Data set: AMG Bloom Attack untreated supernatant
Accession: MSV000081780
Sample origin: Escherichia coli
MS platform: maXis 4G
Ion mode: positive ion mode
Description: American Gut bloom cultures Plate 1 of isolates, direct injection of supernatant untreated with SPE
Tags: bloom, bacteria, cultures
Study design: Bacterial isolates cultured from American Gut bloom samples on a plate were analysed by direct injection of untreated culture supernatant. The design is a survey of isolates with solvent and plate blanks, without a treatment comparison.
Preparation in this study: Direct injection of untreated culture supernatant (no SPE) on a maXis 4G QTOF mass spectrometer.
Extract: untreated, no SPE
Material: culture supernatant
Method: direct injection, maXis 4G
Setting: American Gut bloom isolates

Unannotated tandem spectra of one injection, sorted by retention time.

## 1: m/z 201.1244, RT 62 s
86.0970 34
114.0925 5
127.0882 8
155.0820 41
155.1182 5
156.1013 7
164.1086 5
173.1286 33
183.1134 7
201.1254 100

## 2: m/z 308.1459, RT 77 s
84.0822 85
86.0983 80
102.0539 27
104.0531 28
110.0715 34
129.1014 100
139.0849 27
150.0587 41
240.1364 43
284.1437 46

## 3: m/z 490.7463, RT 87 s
110.0711 10
116.0710 12
129.1020 10
182.0454 7
229.1553 24
244.1316 5
263.0702 5
360.6878 100
361.1899 38
361.6898 8

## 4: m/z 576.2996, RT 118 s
120.0471 31
217.1281 30
229.1558 46
245.1283 46
314.1727 100
331.1617 35
350.1396 36
376.1922 34
428.2151 48
576.2963 71

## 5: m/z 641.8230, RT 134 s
110.0713 18
217.1190 37
235.1203 18
269.1076 37
314.1722 100
315.1746 15
397.1665 26
485.2419 18
533.7651 15
641.8222 73

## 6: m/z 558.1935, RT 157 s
98.0363 2
126.0248 3
171.1085 5
199.0966 3
263.0760 32
264.0799 5
360.1053 100
361.1081 20
362.1100 2

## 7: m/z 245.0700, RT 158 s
86.0752 4
98.0365 10
120.0517 56
131.0232 2
137.0383 2
154.0370 32
172.0715 3
197.0827 4
217.0810 8
245.0691 100

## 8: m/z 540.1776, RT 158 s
86.0752 21
155.0801 10
183.1066 16
200.0916 59
201.0774 9
211.0925 11
215.0877 100
216.0910 17
228.0792 17
316.1098 8

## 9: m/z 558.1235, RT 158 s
126.0090 2
171.0866 3
199.0718 4
263.0430 26
264.0464 4
360.0600 100
361.0627 20

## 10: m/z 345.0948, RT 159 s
86.0647 26
110.0310 100
116.0279 29
138.0167 7
178.0699 24
183.0833 8
223.0740 50
229.0707 62
251.0590 74
252.0607 10

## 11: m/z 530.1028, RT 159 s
120.0367 8
127.0401 23
155.0247 23
229.0712 100
230.0733 12
284.0327 4
302.0393 11
376.0850 8
399.0568 4
530.1030 18

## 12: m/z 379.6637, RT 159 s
102.0429 45
118.0725 100
120.0671 37
143.1017 50
171.0938 45
217.1081 79
227.0764 59
245.0999 67
268.1347 49
344.1421 67

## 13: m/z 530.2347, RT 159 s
120.0667 6
127.0718 21
155.0636 23
229.1285 100
230.1311 12
284.1045 3
302.1149 11
376.1795 8
399.1553 3
530.2344 16

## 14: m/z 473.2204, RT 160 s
120.0664 6
217.1084 16
229.1285 100
230.1314 11
245.1001 12
376.1792 7
473.2202 8

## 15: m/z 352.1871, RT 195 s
84.0420 10
123.0558 14
167.1185 5
179.1181 73
180.1215 9
194.1171 4
225.1214 4
235.1092 100
236.1149 11
352.1884 46

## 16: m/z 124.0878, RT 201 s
96.0671 6
102.9706 6
104.0550 8
105.0756 8
106.0755 16
124.0873 100

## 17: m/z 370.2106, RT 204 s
160.0522 15
178.0611 67
183.1487 14
205.0730 10
206.0564 38
229.1544 68
273.1349 100
274.1367 11
301.1315 67
302.1319 15

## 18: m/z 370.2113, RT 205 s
160.0505 20
178.0613 70
183.1500 20
206.0559 45
217.0681 10
229.1567 45
273.1352 100
274.1412 24
301.1301 73
302.1355 22

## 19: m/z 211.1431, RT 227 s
86.0961 11
113.0107 3
114.0930 6
150.0609 4
154.0740 8
155.1059 4
171.1155 4
191.1092 3
193.0732 5
211.1423 100

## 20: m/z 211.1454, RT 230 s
86.0971 16
110.0824 7
154.0742 8
155.0803 8
155.1509 5
168.0788 6
183.1442 13
188.0614 5
207.0538 5
211.1461 100

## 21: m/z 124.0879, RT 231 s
83.0603 9
84.9602 5
102.9700 7
106.0751 3
107.0645 4
107.0766 4
113.9648 4
124.0886 100

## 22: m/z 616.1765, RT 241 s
245.9370 15
482.1203 23
483.1199 15
496.1570 14
497.1425 50
498.1498 55
499.1542 14
557.1611 86
558.1622 34
616.1752 100

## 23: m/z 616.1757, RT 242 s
481.1117 8
483.1250 10
497.1416 25
498.1483 24
499.1535 11
555.1673 6
557.1628 47
558.1631 14
614.1833 7
616.1763 100

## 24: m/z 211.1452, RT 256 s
86.0953 18
98.0528 5
138.9822 5
139.1308 7
154.0734 11
155.0731 5
167.0658 7
192.0683 6
195.1147 5
211.1470 100

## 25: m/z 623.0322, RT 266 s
212.9160 37
243.9432 57
245.9380 92
246.9245 54
247.9374 45
393.9713 42
413.9746 31
540.0162 39
558.0173 52
623.0324 100

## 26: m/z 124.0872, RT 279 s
80.0475 2
83.0619 4
84.9643 4
99.9525 3
105.0536 2
105.9298 3
106.0666 5
107.0325 5
118.9459 3
124.0885 100

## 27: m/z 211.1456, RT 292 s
86.0956 10
97.0662 8
98.0525 4
99.0611 7
138.1294 5
152.1145 5
154.0739 10
183.1485 4
199.0613 5
211.1468 100

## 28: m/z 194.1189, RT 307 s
94.0669 13
109.9262 9
128.0332 13
135.0421 19
147.1108 9
149.0229 9
153.9711 9
155.1802 9
165.1016 9
194.1192 100

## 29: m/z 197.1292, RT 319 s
74.9344 3
86.0558 3
98.0613 9
100.0754 4
125.0714 4
125.1116 6
154.0755 6
169.1407 5
170.1297 4
197.1310 100

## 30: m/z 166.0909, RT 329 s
75.0244 9
120.0799 100
121.0833 7
123.0567 7
124.0875 50
125.0832 15
127.0630 6
142.0173 6
149.0158 5
149.0575 11

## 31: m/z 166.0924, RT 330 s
84.9615 15
102.9668 6
103.0559 6
120.0811 100
120.9810 4
123.0936 6
124.0869 52
124.1395 4
143.9998 4
149.0874 6

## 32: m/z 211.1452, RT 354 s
86.0968 15
87.1012 7
114.0871 6
122.0741 8
150.0465 7
154.0750 13
155.0048 6
186.9857 8
209.0923 9
211.1470 100

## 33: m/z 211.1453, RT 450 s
82.0673 17
86.1021 19
119.0611 8
138.1346 11
166.1227 15
168.0612 11
168.0815 14
169.0542 12
208.9358 10
211.1473 100

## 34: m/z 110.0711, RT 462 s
97.0098 11
106.0149 21
110.0734 100

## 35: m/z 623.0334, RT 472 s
212.9121 22
245.9382 34
246.9202 31
247.9325 24
393.9702 33
413.9780 25
481.4284 72
482.4289 19
540.0113 21
623.0322 100

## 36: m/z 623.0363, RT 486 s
245.9392 57
246.9228 49
247.9329 83
248.9196 32
267.9479 31
413.9756 36
477.9879 35
540.0092 71
558.0139 40
623.0281 100

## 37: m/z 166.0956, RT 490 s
103.0512 6
120.0819 49
121.0853 6
122.0824 9
124.0874 95
125.0747 14
148.0908 14
149.0611 8
149.1091 10
166.0987 100

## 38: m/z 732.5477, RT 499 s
327.2915 6
381.3033 30
563.4977 8
589.4795 8
589.5225 30
590.5145 6
591.5328 100
592.5336 41
729.0026 6
729.4928 9

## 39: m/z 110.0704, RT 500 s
97.0013 15
106.0118 23
110.0715 100

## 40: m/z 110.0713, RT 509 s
88.0134 5
96.0046 10
97.0104 12
97.8977 6
105.1303 9
106.0160 17
110.0698 100

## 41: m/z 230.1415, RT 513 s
124.0892 18
147.0547 9
149.0708 9
155.1194 12
159.0883 9
173.0408 16
173.1017 9
184.0966 9
196.0903 11
230.1431 100

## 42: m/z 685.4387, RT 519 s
81.0681 3
95.0849 4
135.1194 5
164.0073 6
219.2110 3
280.2650 6
547.4725 100
548.4734 30
549.4843 12
685.4388 38

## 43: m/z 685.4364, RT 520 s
83.0859 4
93.0721 4
95.0856 7
135.1184 5
164.0074 6
280.2675 7
547.4711 100
548.4753 25
549.4841 14
685.4377 55

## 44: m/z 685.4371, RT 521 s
95.0849 4
97.1006 2
135.1180 3
219.2093 4
280.2659 9
311.2510 2
547.4744 100
548.4745 23
549.4907 11
685.4369 56

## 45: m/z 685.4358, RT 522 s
83.0872 4
95.0845 3
111.1162 4
164.0059 5
280.2636 8
311.2600 3
547.4715 100
548.4759 34
549.4849 15
685.4395 66

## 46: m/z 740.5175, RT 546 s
85.0969 10
95.0839 17
120.9664 33
164.0092 64
176.9951 10
195.0076 18
603.5349 84
604.5433 19
697.4677 10
740.5200 100

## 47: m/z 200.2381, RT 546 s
126.0890 6
150.0610 6
160.0380 7
162.0932 16
163.0874 11
200.2355 100

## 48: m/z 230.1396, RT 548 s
124.0895 8
147.0839 9
148.0893 10
149.0848 15
162.1189 14
174.0051 8
201.1147 13
211.1382 10
213.0998 8
230.1422 100

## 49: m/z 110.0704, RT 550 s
88.0047 8
97.0102 33
106.0159 10
110.0696 100

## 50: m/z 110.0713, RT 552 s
81.0400 4
83.0603 4
97.0102 12
106.0094 3
110.0731 100

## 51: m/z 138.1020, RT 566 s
80.0519 13
91.0488 17
92.0487 10
97.0761 11
120.0378 11
121.0547 16
121.0754 20
123.0566 12
136.0973 10
138.1008 100

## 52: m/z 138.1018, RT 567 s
81.0707 10
97.0823 21
121.0381 7
121.0602 16
138.1033 100

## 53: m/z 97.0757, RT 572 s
96.0394 6
97.0228 12
97.0761 100

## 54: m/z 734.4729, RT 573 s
124.9381 9
167.9815 16
185.9921 13
301.2053 6
413.2097 17
435.1907 6
437.2158 5
478.2314 7
591.5405 5
734.4714 100

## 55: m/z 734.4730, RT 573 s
124.9379 16
167.9810 10
176.9932 6
185.9903 7
301.2108 8
415.2278 8
435.1917 12
478.2319 9
591.5382 8
734.4717 100

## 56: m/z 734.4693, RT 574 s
124.9371 4
167.9798 10
185.9924 5
301.2152 4
413.2070 7
415.2203 5
435.1912 3
591.5369 8
592.5408 3
734.4714 100

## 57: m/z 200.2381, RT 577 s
85.1009 6
100.0764 5
157.1748 6
184.0600 6
184.1150 7
200.2394 100

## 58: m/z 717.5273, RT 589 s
95.0864 5
120.9643 7
164.0077 10
280.2648 5
575.5057 100
576.5092 34
577.5099 11
713.4940 13
714.4983 28
715.5034 7

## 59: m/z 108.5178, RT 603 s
78.0011 16
86.0054 18
87.0043 100
95.0116 8
96.0094 68
97.0092 21
98.0161 10
105.0151 10
106.0155 16
107.0145 9

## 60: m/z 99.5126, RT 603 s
74.9400 5
77.9996 3
78.9970 4
87.0034 43
88.0039 45
89.0035 11
92.9234 3
96.0108 19
97.0097 100
98.0090 8
